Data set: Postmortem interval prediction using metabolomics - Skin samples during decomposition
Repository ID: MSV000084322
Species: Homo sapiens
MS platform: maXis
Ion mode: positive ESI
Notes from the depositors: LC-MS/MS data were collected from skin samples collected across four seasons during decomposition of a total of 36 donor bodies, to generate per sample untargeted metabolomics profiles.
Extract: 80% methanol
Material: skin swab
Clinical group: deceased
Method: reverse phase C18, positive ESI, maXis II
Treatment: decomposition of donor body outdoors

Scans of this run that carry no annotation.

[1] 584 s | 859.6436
227.199 (28), 280.112 (17), 305.140 (17), 337.113 (15), 855.679 (24), 856.541 (17), 856.688 (46), 857.643 (19), 857.692 (23), 859.644 (999)

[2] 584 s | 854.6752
141.161 (80), 159.129 (79), 221.138 (77), 227.199 (999), 228.199 (92), 255.229 (281), 256.230 (133), 283.244 (242), 283.266 (281), 854.682 (855)

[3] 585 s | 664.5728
163.117 (126), 195.062 (104), 199.173 (216), 227.176 (446), 227.203 (999), 228.198 (144), 365.138 (192), 366.155 (157), 616.514 (111), 661.494 (172)

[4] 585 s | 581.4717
123.069 (105), 233.076 (102), 247.085 (98), 262.976 (96), 337.105 (89), 365.133 (95), 544.275 (91), 562.531 (141), 579.463 (96), 581.478 (999)

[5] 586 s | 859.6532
116.066 (193), 194.136 (186), 337.101 (251), 551.520 (171), 679.576 (198), 680.625 (181), 680.683 (211), 696.538 (201), 856.645 (203), 857.630 (999)

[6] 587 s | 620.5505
199.171 (59), 227.198 (999), 228.204 (179), 229.209 (33), 620.553 (436)

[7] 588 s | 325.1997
324.020 (98), 324.084 (142), 325.133 (50), 325.198 (999)

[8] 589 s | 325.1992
139.076 (230), 176.141 (177), 286.888 (302), 325.197 (999)

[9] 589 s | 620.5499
133.080 (69), 199.163 (127), 227.204 (999), 228.211 (177), 262.113 (65), 275.178 (60), 307.160 (69), 337.098 (90), 603.542 (100), 617.492 (68)

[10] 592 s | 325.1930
192.095 (950), 206.189 (999), 253.144 (828), 323.113 (975), 323.146 (755)

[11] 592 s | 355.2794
146.092 (70), 222.054 (174), 334.057 (45), 355.283 (999)

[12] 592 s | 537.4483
89.059 (125), 264.225 (201), 264.258 (114), 265.265 (112), 335.178 (117), 479.397 (117), 489.770 (125), 502.511 (122), 535.208 (122), 537.440 (999)

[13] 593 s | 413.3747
95.089 (101), 109.056 (81), 123.084 (71), 163.046 (69), 297.267 (63), 302.123 (78), 395.377 (60), 411.333 (65), 411.364 (76), 413.373 (999)

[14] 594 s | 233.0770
232.089 (58), 232.153 (56), 233.011 (84), 233.036 (198), 233.078 (999)

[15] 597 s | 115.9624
74.929 (50), 105.935 (68), 110.941 (68), 113.963 (72), 115.963 (999)

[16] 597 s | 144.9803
84.956 (269), 105.030 (131), 117.980 (179), 121.962 (293), 122.017 (134), 132.971 (175), 133.978 (246), 134.960 (202), 135.976 (120), 144.981 (999)

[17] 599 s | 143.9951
84.959 (999), 91.950 (322), 92.949 (304), 105.031 (313), 116.974 (576), 117.970 (313), 120.981 (249), 121.967 (557), 132.973 (511), 143.992 (529)

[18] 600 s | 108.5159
87.004 (999), 90.943 (566), 95.010 (445), 98.018 (295), 101.876 (144)

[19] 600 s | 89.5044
77.998 (109), 86.981 (296), 87.002 (999), 88.002 (119)
